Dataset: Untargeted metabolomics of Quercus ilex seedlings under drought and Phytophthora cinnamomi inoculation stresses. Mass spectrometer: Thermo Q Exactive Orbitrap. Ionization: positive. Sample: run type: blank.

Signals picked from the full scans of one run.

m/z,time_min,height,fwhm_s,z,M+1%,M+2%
329.193,11.76,3.3e5,5,-,-,-
173.035,11.76,3.3e5,3,-,-,-
223.130,11.76,3.2e5,9,-,-,-
609.592,11.77,9.1e5,2,-,-,-
133.040,11.77,6.6e5,21,-,-,-
127.073,11.77,4.5e5,68,-,-,-
289.925,11.77,4.0e5,14,-,-,-
140.961,11.77,3.8e5,16,-,-,-
383.203,11.77,3.2e5,2,-,-,-
159.016,11.77,1.0e6,12,-,-,-
181.000,11.77,2.7e5,2,-,-,-
118.982,11.78,1.1e6,87,-,-,-
139.988,11.78,3.9e5,5,-,-,-
257.135,11.78,3.4e5,13,-,-,-
498.850,11.78,3.1e5,3,-,-,-
87.960,11.78,2.9e5,5,-,-,-
155.001,11.78,4.3e5,3,-,-,-
138.066,11.78,3.7e5,5,-,-,-
267.120,11.78,3.6e5,11,-,-,-
120.056,11.78,3.6e5,6,-,-,-
139.054,11.78,3.5e5,15,-,-,-
361.234,11.78,3.0e5,3,-,-,-
133.029,11.79,6.6e5,32,-,-,-
90.091,11.79,3.6e5,6,-,-,-
175.032,11.79,3.5e5,4,-,-,-
150.008,11.79,3.0e5,3,-,-,-
379.230,11.79,4.1e5,3,-,-,-
131.950,11.79,3.9e5,8,-,-,-
634.875,11.79,3.3e5,3,-,-,-
206.011,11.80,4.9e5,5,-,-,-
91.980,11.80,4.1e5,21,-,-,-
120.019,11.80,3.6e5,6,-,-,-
331.158,11.80,3.5e5,5,-,-,-
74.068,11.80,4.0e5,8,-,-,-
551.631,11.80,3.6e5,3,-,-,-
335.255,11.80,3.3e5,4,-,-,-
241.104,11.80,2.9e5,5,-,-,-
185.106,11.81,4.9e5,56,-,-,-
193.008,11.81,3.9e5,7,-,-,-
340.931,11.81,3.6e5,9,-,-,-
389.250,11.81,4.8e5,9,-,-,-
442.300,11.81,3.8e5,9,-,-,-
165.088,11.81,3.6e5,3,-,-,-
311.255,11.81,3.5e5,9,-,-,-
267.156,11.81,3.3e5,3,-,-,-
285.167,11.81,3.2e5,4,-,-,-
89.961,11.81,3.1e5,3,-,-,-
237.074,11.81,2.8e5,4,-,-,-
159.969,11.82,4.8e5,1,-,-,-
114.040,11.82,3.3e5,7,-,-,-
469.349,11.82,3.1e5,3,-,-,-
409.309,11.82,1.2e6,2,-,-,-
167.982,11.82,3.7e5,10,-,-,-
209.078,11.83,5.1e5,112,-,-,-
217.038,11.83,3.5e5,2,-,-,-
237.109,11.83,5.6e5,83,-,-,-
385.292,11.83,3.5e5,2,-,-,-
149.020,11.84,7.1e5,5,-,-,-
159.969,11.84,5.4e5,2,-,-,-
353.244,11.84,4.5e5,15,-,-,-
253.177,11.84,4.0e5,5,-,-,-
249.183,11.84,3.4e5,9,-,-,-
297.240,11.84,3.4e5,5,-,-,-
85.963,11.84,3.2e5,5,-,-,-
301.159,11.84,3.1e5,6,-,-,-
267.925,11.84,9.0e5,106,-,-,-
133.030,11.84,6.1e5,6,-,-,-
136.004,11.85,3.9e5,16,-,-,-
324.216,11.85,3.2e5,4,-,-,-
139.054,11.85,3.1e5,3,-,-,-
159.015,11.85,9.4e5,2,-,-,-
225.999,11.85,3.3e5,14,-,-,-
183.027,11.85,3.2e5,3,-,-,-
305.157,11.86,7.3e5,116,-,-,-
315.177,11.86,4.5e5,10,-,-,-
487.359,11.86,3.5e5,7,-,-,-
502.839,11.87,4.5e5,32,-,-,-
200.973,11.87,4.0e5,8,-,-,-
242.925,11.87,3.7e5,4,-,-,-
219.174,11.87,3.5e5,6,-,-,-
302.936,11.87,3.4e5,3,-,-,-
223.130,11.87,3.3e5,1,-,-,-
318.118,11.87,3.3e5,6,-,-,-
143.068,11.87,4.7e5,54,-,-,-
87.083,11.87,4.2e5,3,-,-,-
159.969,11.87,3.8e5,2,-,-,-
569.432,11.87,3.7e5,3,-,-,-
341.266,11.87,3.2e5,3,-,-,-
159.015,11.88,1.0e6,1,-,-,-
390.370,11.88,6.2e5,2,-,-,-
197.006,11.88,3.8e5,13,-,-,-
155.001,11.88,3.6e5,6,-,-,-
139.988,11.88,3.4e5,3,-,-,-
140.995,11.88,3.2e5,3,-,-,-
156.026,11.89,3.3e5,2,-,-,-
554.854,11.89,7.0e5,96,-,-,-
927.692,11.89,5.1e5,30,-,-,-
118.086,11.89,4.3e5,4,-,-,-
403.190,11.89,4.3e5,10,-,-,-
123.099,11.89,3.7e5,15,-,-,-
